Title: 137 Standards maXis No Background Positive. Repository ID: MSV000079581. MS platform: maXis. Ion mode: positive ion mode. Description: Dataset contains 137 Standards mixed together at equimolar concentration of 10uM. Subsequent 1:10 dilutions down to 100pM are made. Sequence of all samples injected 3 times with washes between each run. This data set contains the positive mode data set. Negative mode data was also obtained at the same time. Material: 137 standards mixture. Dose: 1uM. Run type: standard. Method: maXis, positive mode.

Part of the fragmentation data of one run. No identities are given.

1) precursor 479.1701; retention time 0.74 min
95.058 8; 111.856 8; 150.971 7; 154.956 11; 184.068 7; 190.113 8; 192.099 7; 196.035 8; 228.051 7; 245.070 9; 261.221 7; 262.128 12; 271.048 12; 281.056 7; 284.897 7; 287.049 7; 289.060 100; 290.068 15; 291.058 24; 299.051 12; 300.057 7; 301.060 11; 339.009 7; 350.023 8; 356.201 8; 378.871 8; 444.174 7; 479.170 56

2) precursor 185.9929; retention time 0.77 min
98.955 16; 102.947 12; 105.979 14; 109.071 9; 114.987 12; 116.909 50; 116.988 8; 117.916 17; 123.991 45; 124.934 9; 124.990 10; 132.925 8; 134.920 100; 135.921 11; 137.932 12; 149.944 21; 150.951 31; 151.946 15; 152.931 22; 153.960 20; 155.957 22; 167.954 14; 168.923 20; 168.962 16; 170.939 16; 171.941 9; 174.973 10; 176.970 23

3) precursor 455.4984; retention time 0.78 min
90.977 8; 92.944 8; 137.922 31; 137.955 8; 147.950 10; 150.952 14; 152.948 100; 153.960 8; 154.947 25; 155.938 15; 157.933 9; 168.963 9; 170.957 67; 183.018 8; 183.950 9; 188.969 9; 228.975 8; 241.950 9; 247.934 13; 254.959 8; 311.949 8; 320.862 8; 331.214 8; 331.947 9; 373.959 12; 397.234 9; 415.980 8; 437.975 15

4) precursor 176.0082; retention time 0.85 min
97.994 20; 101.002 29; 101.025 8; 107.000 56; 107.991 7; 108.967 7; 108.993 17; 109.984 9; 110.947 8; 110.995 9; 115.938 10; 116.006 100; 116.034 8; 116.978 9; 117.002 20; 117.907 6; 117.998 8; 118.943 9; 118.999 8; 119.916 7; 119.944 6; 120.001 9; 125.010 64; 126.009 9; 129.006 11; 134.982 8; 139.003 8; 151.972 6

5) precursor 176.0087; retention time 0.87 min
89.981 11; 97.992 17; 98.988 8; 99.988 7; 100.981 11; 101.004 33; 103.924 8; 106.999 30; 107.959 8; 107.990 34; 108.993 25; 109.986 8; 110.005 7; 110.947 8; 116.004 100; 117.003 24; 118.000 21; 118.946 11; 118.997 9; 119.920 12; 120.996 7; 125.011 37; 126.941 7; 134.016 8; 136.957 7; 147.999 8; 153.936 6; 171.941 7

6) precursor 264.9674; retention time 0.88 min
80.949 13; 82.953 12; 97.960 16; 98.957 17; 108.919 13; 108.956 13; 116.002 13; 116.964 31; 121.101 16; 127.931 13; 132.958 15; 140.949 16; 144.945 14; 158.956 28; 159.192 12; 161.955 13; 166.072 12; 173.949 14; 175.971 22; 176.967 100; 177.966 13; 186.952 18; 190.962 12; 191.957 25; 199.226 18; 203.969 14; 204.965 65; 218.872 12

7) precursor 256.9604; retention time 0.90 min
81.068 10; 84.957 11; 88.937 12; 101.909 11; 101.937 10; 102.921 12; 116.004 11; 119.934 10; 121.960 10; 132.941 10; 132.957 18; 134.955 100; 135.953 15; 149.944 12; 152.951 25; 152.969 18; 154.964 10; 164.929 10; 167.950 10; 168.960 10; 169.976 11; 176.959 10; 178.943 18; 180.986 23; 184.001 14; 196.955 10; 225.083 10; 251.943 13

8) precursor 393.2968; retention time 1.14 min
59.957 12; 144.960 12; 149.024 100; 150.027 13; 158.025 10; 162.984 11; 167.029 12; 176.937 10; 184.959 10; 194.947 12; 195.946 10; 200.930 11; 206.877 10; 207.965 12; 216.968 10; 221.006 13; 235.076 12; 239.178 11; 243.008 11; 253.010 10; 253.893 13; 254.949 21; 255.956 12; 274.103 12; 278.929 13; 283.942 13; 391.256 10; 393.296 20

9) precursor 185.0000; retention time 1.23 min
72.938 8; 78.014 8; 90.949 17; 105.981 18; 114.984 20; 115.979 19; 116.908 26; 117.917 10; 118.912 9; 119.907 8; 123.991 45; 126.925 9; 132.921 12; 134.000 8; 134.919 100; 135.930 11; 136.919 16; 136.938 8; 137.929 12; 149.943 19; 150.948 14; 152.931 22; 153.942 9; 153.963 10; 155.955 10; 156.958 8; 167.951 16; 169.920 9

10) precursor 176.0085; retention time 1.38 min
89.978 8; 97.994 9; 98.990 10; 99.052 7; 99.990 8; 101.001 26; 101.976 9; 106.998 38; 107.997 8; 108.992 8; 116.005 100; 117.002 8; 117.998 24; 118.999 7; 119.995 8; 125.011 21; 126.009 16; 126.966 7; 128.967 6; 129.001 7; 138.996 7; 139.956 8; 147.996 10; 152.995 8; 159.925 7; 160.086 7; 161.068 7; 174.101 6

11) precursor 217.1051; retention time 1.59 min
90.978 17; 92.975 14; 97.995 17; 107.093 13; 108.992 22; 109.984 23; 116.005 100; 116.064 12; 116.996 27; 117.998 15; 122.072 15; 124.984 14; 125.010 56; 126.008 26; 127.015 14; 130.010 14; 136.999 37; 138.999 17; 140.008 13; 141.986 30; 143.980 12; 146.007 33; 146.029 17; 156.010 11; 157.009 32; 159.004 13; 163.037 12; 194.944 12

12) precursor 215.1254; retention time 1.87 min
90.977 8; 97.995 15; 98.955 8; 102.074 9; 106.999 23; 107.996 10; 108.973 9; 109.990 8; 110.989 11; 115.972 8; 116.005 100; 116.026 12; 117.002 23; 117.998 22; 118.930 10; 118.991 9; 119.955 8; 120.990 8; 125.010 50; 134.920 8; 136.999 9; 146.005 45; 147.001 9; 155.018 11; 157.008 17; 174.983 10; 176.937 15; 183.123 12

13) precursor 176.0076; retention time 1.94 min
79.950 15; 82.968 12; 91.899 14; 97.992 12; 99.992 11; 101.003 18; 107.000 15; 107.987 20; 109.992 14; 116.004 100; 116.025 9; 117.001 18; 117.980 10; 118.001 20; 118.040 9; 118.945 13; 120.935 11; 125.010 54; 126.005 13; 128.007 9; 129.008 15; 133.063 9; 134.021 13; 134.977 8; 139.951 12; 156.973 13; 158.956 8; 166.959 9

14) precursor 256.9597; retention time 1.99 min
79.023 13; 89.942 9; 93.071 10; 95.087 10; 101.945 15; 132.090 9; 132.962 9; 133.966 7; 134.917 9; 134.955 100; 136.116 8; 136.954 9; 137.001 9; 138.953 10; 150.951 10; 152.966 17; 154.957 7; 162.974 8; 168.960 9; 169.968 8; 178.943 12; 181.936 6; 185.966 8; 194.934 7; 196.946 9; 197.044 7; 206.966 6; 215.066 7

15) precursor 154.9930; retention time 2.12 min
61.974 6; 71.974 6; 79.021 100; 80.026 6; 106.976 5; 107.897 9; 114.085 8; 115.961 8; 116.003 11; 118.947 8; 120.965 6; 123.010 5; 123.973 6; 125.011 9

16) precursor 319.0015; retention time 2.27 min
84.960 27; 88.937 7; 103.052 6; 116.002 6; 119.955 6; 136.917 6; 142.968 6; 143.944 8; 157.015 7; 162.973 100; 164.973 12; 166.996 8; 171.035 8; 176.008 8; 178.967 6; 180.984 59; 182.008 6; 182.981 10; 185.008 7; 198.995 14; 199.990 6; 200.981 7; 214.929 7; 231.094 6; 240.988 6; 248.151 6; 254.105 7; 258.999 11

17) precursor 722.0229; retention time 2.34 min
101.005 13; 192.960 7; 252.887 8; 289.060 8; 311.008 7; 327.995 13; 342.922 11; 349.908 8; 350.909 9; 360.899 9; 370.139 7; 381.010 9; 390.973 8; 403.873 7; 416.864 7; 438.782 7; 485.858 12; 491.919 7; 517.123 12; 548.782 9; 569.753 10; 582.013 7; 582.243 8; 590.436 8; 600.015 7; 644.009 100; 645.010 30; 701.952 8

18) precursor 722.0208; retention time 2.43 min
158.964 8; 180.816 11; 217.082 7; 239.168 10; 244.849 8; 271.217 7; 330.245 9; 345.072 9; 391.225 10; 393.339 12; 393.986 9; 404.952 11; 412.152 9; 451.131 10; 512.104 8; 519.001 8; 530.774 10; 563.115 12; 602.022 9; 622.053 8; 623.909 9; 632.834 8; 636.866 10; 644.009 100; 644.084 9; 645.014 24; 645.105 8; 649.171 9

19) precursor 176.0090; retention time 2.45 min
93.920 16; 97.994 31; 99.990 17; 100.075 12; 101.004 15; 106.999 26; 115.021 10; 116.005 100; 117.002 20; 118.000 21; 118.943 9; 120.952 10; 125.010 59; 125.995 13; 140.945 13; 146.092 11; 150.981 9; 156.964 24; 158.964 11; 171.006 10

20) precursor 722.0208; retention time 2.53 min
300.886 8; 332.971 7; 354.893 12; 364.799 7; 406.225 8; 431.009 9; 433.691 11; 450.772 8; 458.133 9; 463.010 9; 467.727 11; 483.161 7; 485.157 9; 494.749 9; 529.817 7; 532.199 7; 535.939 7; 540.371 8; 600.093 10; 602.013 12; 602.999 10; 630.980 12; 643.113 8; 644.009 100; 644.106 8; 645.017 16; 679.974 7; 687.819 7

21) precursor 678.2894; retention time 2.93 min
147.092 100; 148.095 10; 213.014 2; 359.099 33; 360.101 6; 456.724 7; 457.225 3; 457.730 3; 636.273 3; 678.280 2

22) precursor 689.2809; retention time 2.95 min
147.091 35; 148.098 7; 216.986 6; 234.998 100; 236.001 8; 253.014 6; 363.072 13; 376.017 7; 467.709 19; 468.214 23; 507.708 7; 510.235 39; 510.738 29; 511.246 7; 517.201 10; 559.222 7; 573.718 90; 574.219 52; 574.720 17; 575.221 6; 602.730 7; 603.242 7; 616.238 46; 616.740 14; 617.246 6; 647.250 7; 647.758 6; 689.278 15

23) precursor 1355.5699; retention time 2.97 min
148.032 8; 205.065 8; 382.435 7; 731.864 10; 849.112 8; 857.142 11; 890.045 8; 912.466 7; 972.648 7; 973.591 8; 997.483 9; 997.563 9; 998.482 11; 1015.475 7; 1049.847 8; 1077.451 10; 1078.448 9; 1079.464 9; 1095.097 9; 1124.432 11; 1161.491 8; 1177.658 8; 1209.482 37; 1210.491 14; 1211.510 13; 1224.651 10; 1340.141 8; 1355.571 100

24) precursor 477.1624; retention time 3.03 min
55.939 5; 121.088 7; 136.075 8; 149.071 87; 150.071 9; 162.078 31; 182.063 15; 252.113 7; 253.307 5; 254.128 6; 266.123 7; 267.100 7; 267.137 5; 269.132 10; 278.131 6; 279.137 9; 280.103 9; 282.123 100; 283.125 27; 295.130 7; 296.140 15; 297.147 90; 298.150 22; 299.134 8; 328.110 24; 329.116 13; 359.247 7; 477.158 10

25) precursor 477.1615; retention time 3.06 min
121.087 16; 121.105 6; 136.074 11; 149.071 100; 150.072 19; 161.067 5; 162.080 12; 167.052 5; 173.003 5; 180.050 5; 182.065 8; 186.952 5; 207.072 5; 235.011 5; 239.097 6; 252.112 6; 266.130 5; 279.140 7; 282.123 79; 283.131 16; 295.123 7; 296.142 10; 297.146 74; 298.149 6; 299.124 7; 328.108 19; 416.218 5; 477.164 6

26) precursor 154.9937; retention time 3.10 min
78.995 8; 79.020 100; 101.949 9; 102.953 7; 107.992 11; 113.057 8; 116.005 21; 123.977 11; 125.015 28

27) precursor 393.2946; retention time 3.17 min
79.021 13; 81.068 11; 107.969 14; 140.992 9; 149.022 100; 150.029 13; 151.947 12; 163.075 12; 167.039 13; 172.956 11; 191.021 11; 191.043 11; 192.932 11; 194.951 9; 206.917 10; 210.100 10; 216.043 11; 243.070 10; 269.061 10; 281.175 11; 312.042 14; 312.917 11; 313.202 10; 331.225 10; 347.183 10; 370.253 11; 391.197 9; 393.289 22

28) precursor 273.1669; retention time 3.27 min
84.935 6; 101.000 4; 107.087 8; 120.926 8; 130.938 5; 136.935 12; 137.013 6; 141.950 6; 142.913 6; 149.949 6; 150.947 5; 155.085 5; 158.010 5; 167.001 7; 167.955 6; 182.926 7; 183.010 5; 189.080 7; 197.113 5; 197.974 6; 207.120 5; 209.945 4; 210.963 4; 215.127 7; 218.884 6; 241.860 4; 271.162 6; 273.168 100

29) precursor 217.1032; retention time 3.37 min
52.003 36; 86.973 49; 91.056 57; 101.993 82; 107.000 77; 109.978 39; 116.003 100; 116.928 41; 117.005 51; 117.998 42; 120.990 80; 125.010 37; 127.004 41; 128.005 41; 134.958 38; 138.965 41; 139.000 42; 140.997 50; 141.056 61; 141.962 38; 146.005 43; 158.008 50; 159.002 37; 161.023 42; 175.938 45; 176.937 34; 186.048 35; 217.099 35

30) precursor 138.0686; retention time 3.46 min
54.947 45; 66.891 59; 94.069 80; 98.955 42; 104.066 76; 106.065 91; 110.005 91; 113.040 100; 115.053 62; 115.963 62; 117.058 73; 118.006 71; 118.066 62; 118.951 61; 119.916 51; 120.979 47; 125.015 87; 127.012 58; 128.047 85; 134.897 66

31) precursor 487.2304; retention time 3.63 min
111.008 6; 132.985 6; 136.973 5; 145.032 5; 162.080 12; 172.993 10; 193.032 5; 212.001 5; 225.089 5; 225.832 6; 251.126 5; 251.835 8; 252.090 12; 255.073 6; 255.109 100; 256.112 18; 256.150 6; 266.131 5; 271.077 5; 282.123 28; 297.142 14; 317.825 6; 332.873 6; 337.992 5; 350.175 5; 351.259 6; 379.026 5; 425.265 5

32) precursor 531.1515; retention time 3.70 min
257.008 3; 259.000 2; 297.040 4; 299.039 4; 300.028 12; 302.027 4; 315.051 100; 316.052 15; 317.049 40; 318.052 3; 325.047 41; 326.048 5; 327.044 17; 328.047 2; 531.152 11

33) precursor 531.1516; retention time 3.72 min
257.009 2; 297.040 9; 299.041 3; 300.028 12; 301.029 2; 302.024 5; 310.025 3; 315.051 100; 316.054 13; 317.048 41; 318.052 4; 325.046 42; 326.051 7; 327.045 15; 531.151 11

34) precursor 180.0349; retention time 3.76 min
63.001 8; 97.994 8; 101.004 61; 102.999 9; 104.057 8; 105.029 12; 106.027 8; 110.005 7; 118.075 7; 118.967 8; 127.904 5; 131.978 8; 134.945 5; 137.016 100; 138.016 13; 139.010 8; 139.045 8; 141.848 7; 165.012 99; 166.015 19; 167.003 16; 167.034 7; 167.103 5; 175.844 5; 177.038 6; 180.033 13

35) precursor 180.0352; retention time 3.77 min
53.974 8; 62.962 8; 74.873 6; 78.984 7; 84.959 5; 93.046 18; 101.003 100; 106.026 7; 108.996 9; 110.003 6; 113.962 7; 117.045 11; 126.972 7; 129.039 7; 135.044 4; 136.880 7; 137.016 84; 137.966 10; 138.012 11; 138.039 5; 139.009 10; 140.950 17; 165.012 72; 166.019 8; 167.015 8; 167.101 5; 180.038 9

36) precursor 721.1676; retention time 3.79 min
296.043 2; 297.214 2; 306.233 2; 328.114 4; 338.734 2; 352.110 3; 378.036 3; 392.048 100; 393.050 25; 394.048 46; 394.129 2; 395.049 8; 396.887 2; 409.103 2; 431.099 2; 644.010 18; 645.008 5; 675.792 2

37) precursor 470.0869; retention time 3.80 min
55.084 2; 72.959 3; 121.088 5; 136.075 21; 147.054 3; 149.071 80; 150.074 9; 162.080 15; 252.114 3; 254.131 5; 255.128 2; 265.975 3; 266.128 5; 267.137 9; 268.142 9; 278.130 10; 279.131 4; 280.142 3; 281.141 2; 282.123 100; 283.129 19; 284.130 4; 296.139 10; 297.147 49; 298.150 6; 299.127 3; 377.958 3; 470.083 4

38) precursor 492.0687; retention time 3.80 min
97.063 13; 134.957 12; 136.071 18; 149.072 100; 150.072 17; 164.931 13; 165.118 12; 183.193 12; 198.189 11; 254.121 16; 259.166 12; 267.092 12; 268.148 17; 280.112 12; 282.125 69; 283.127 21; 284.129 12; 296.130 21; 297.146 61; 312.088 11; 315.861 13; 328.114 29; 330.109 14; 362.014 11; 362.812 14; 363.002 12; 413.273 17; 451.262 13

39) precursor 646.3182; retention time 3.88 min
199.002 18; 221.101 78; 222.106 33; 249.098 76; 250.100 38; 330.332 19; 375.133 24; 440.695 18; 523.732 17; 542.387 18; 596.782 33; 597.284 18; 601.281 26; 605.265 18; 609.278 23; 609.768 17; 610.274 36; 610.785 18; 624.818 95; 624.877 19; 625.318 59; 625.811 20; 637.805 92; 638.300 53; 638.814 27; 644.004 21; 644.125 18; 646.319 100

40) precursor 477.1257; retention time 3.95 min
100.113 2; 136.077 2; 137.078 3; 168.049 5; 169.055 3; 192.119 2; 207.069 2; 223.065 3; 240.113 9; 266.128 11; 267.129 4; 268.108 67; 269.111 10; 270.111 2; 281.119 3; 282.124 3; 283.131 100; 284.136 20; 285.136 3; 314.098 4; 323.149 2; 477.126 4

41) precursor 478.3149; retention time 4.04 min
100.111 27; 101.115 1; 153.090 1; 173.132 1; 197.133 6; 198.137 2; 199.149 4; 200.151 2; 201.128 3; 203.105 3; 204.117 1; 213.164 5; 214.170 2; 217.160 2; 219.137 2; 223.147 2; 231.174 2; 241.157 4; 259.169 26; 260.174 6; 265.154 2; 273.187 3; 277.181 2; 278.183 1; 283.170 5; 301.180 8; 319.191 3; 478.315 100

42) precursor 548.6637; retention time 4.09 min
114.037 15; 115.038 7; 122.059 29; 123.062 10; 160.043 100; 161.044 14; 162.054 20; 174.055 6; 180.085 6; 189.064 17; 191.083 6; 207.074 10; 208.077 6; 217.061 34; 219.078 6; 222.025 6; 234.020 6; 234.091 7; 240.107 7; 275.065 19; 303.078 6; 311.102 13; 321.096 6; 349.084 52; 350.083 8; 351.082 6; 366.105 7; 425.148 6

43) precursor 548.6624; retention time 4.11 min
101.120 6; 114.039 34; 115.026 8; 122.060 19; 160.043 100; 161.050 8; 161.054 14; 162.051 7; 172.053 8; 189.067 19; 190.049 16; 201.065 9; 215.168 7; 217.061 42; 218.063 6; 219.077 11; 229.068 8; 231.072 6; 234.025 11; 244.290 6; 257.053 10; 271.103 7; 275.066 37; 276.068 16; 303.078 7; 311.103 16; 349.083 36; 378.098 9

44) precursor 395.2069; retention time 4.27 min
59.945 3; 98.978 3; 102.032 7; 103.020 3; 105.035 3; 120.044 5; 130.029 100; 130.991 3; 131.033 14; 147.053 6; 147.122 3; 148.041 5; 187.086 9; 189.101 4; 190.085 34; 191.087 4; 235.118 3; 255.082 4; 279.076 3; 294.086 6; 295.095 3; 308.136 4; 336.132 42; 337.135 8; 338.139 4; 354.142 11; 355.146 4; 393.294 4

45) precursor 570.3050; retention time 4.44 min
116.070 4; 141.092 2; 151.076 5; 152.078 2; 165.092 6; 174.063 3; 189.094 10; 190.096 4; 219.120 4; 256.154 100; 257.159 19; 258.156 5; 296.139 4; 327.158 8; 328.164 3; 329.172 4; 370.199 9; 371.201 4; 570.306 24

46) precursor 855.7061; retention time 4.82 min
79.021 3; 323.964 3; 335.961 2; 350.974 6; 351.962 3; 379.954 11; 591.756 3; 604.785 12; 605.757 2; 633.761 17; 634.768 4; 718.655 7; 731.687 100; 732.693 20; 733.688 2; 760.665 6; 761.684 2; 777.690 30; 778.699 5; 795.705 2

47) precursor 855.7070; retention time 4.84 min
205.074 2; 223.064 3; 239.088 3; 287.911 2; 322.961 2; 323.964 2; 350.973 4; 379.951 5; 448.854 2; 477.880 2; 576.765 2; 591.754 5; 604.782 10; 633.761 21; 634.761 3; 718.653 3; 719.674 2; 731.689 100; 731.798 2; 732.689 14; 749.697 3; 760.667 6; 777.697 29; 778.697 4

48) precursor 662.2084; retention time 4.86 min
136.075 10; 149.071 58; 150.078 10; 162.080 8; 176.829 4; 182.063 36; 182.099 3; 183.066 5; 239.119 3; 249.016 3; 254.129 4; 268.144 4; 278.130 5; 279.135 6; 280.146 5; 282.124 66; 283.128 8; 284.126 5; 296.138 6; 297.147 100; 298.150 21; 299.126 6; 328.111 4; 329.115 4; 329.317 3; 362.102 4; 422.745 3; 662.207 18

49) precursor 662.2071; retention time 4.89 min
116.075 7; 129.051 6; 149.071 52; 151.100 6; 154.092 6; 162.075 16; 182.061 41; 234.917 6; 241.158 6; 252.113 6; 266.131 6; 268.153 8; 272.155 7; 282.122 56; 283.124 15; 297.145 100; 298.153 27; 300.155 6; 323.056 7; 328.107 6; 378.976 5; 383.237 8; 400.818 6; 408.769 5; 414.278 7; 475.004 6; 659.443 10; 662.203 17

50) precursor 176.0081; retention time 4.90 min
93.970 10; 97.994 23; 101.004 9; 101.977 12; 106.997 33; 107.027 12; 107.928 9; 107.988 10; 108.995 14; 109.942 13; 109.990 23; 116.005 100; 116.999 6; 118.004 10; 125.009 26; 126.006 14; 131.046 12; 138.956 10; 142.989 16; 146.027 11; 147.081 10; 149.055 8; 156.962 12; 159.107 12

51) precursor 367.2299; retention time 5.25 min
81.070 20; 91.053 13; 97.064 42; 101.003 17; 109.065 51; 110.069 14; 110.109 18; 121.062 12; 131.084 30; 135.118 12; 150.956 13; 154.981 12; 159.122 12; 170.954 21; 175.148 16; 177.125 12; 179.152 12; 189.161 13; 203.049 12; 229.075 12; 234.986 11; 253.192 24; 264.965 12; 271.208 18; 289.216 100; 290.218 43; 319.219 15; 329.209 12
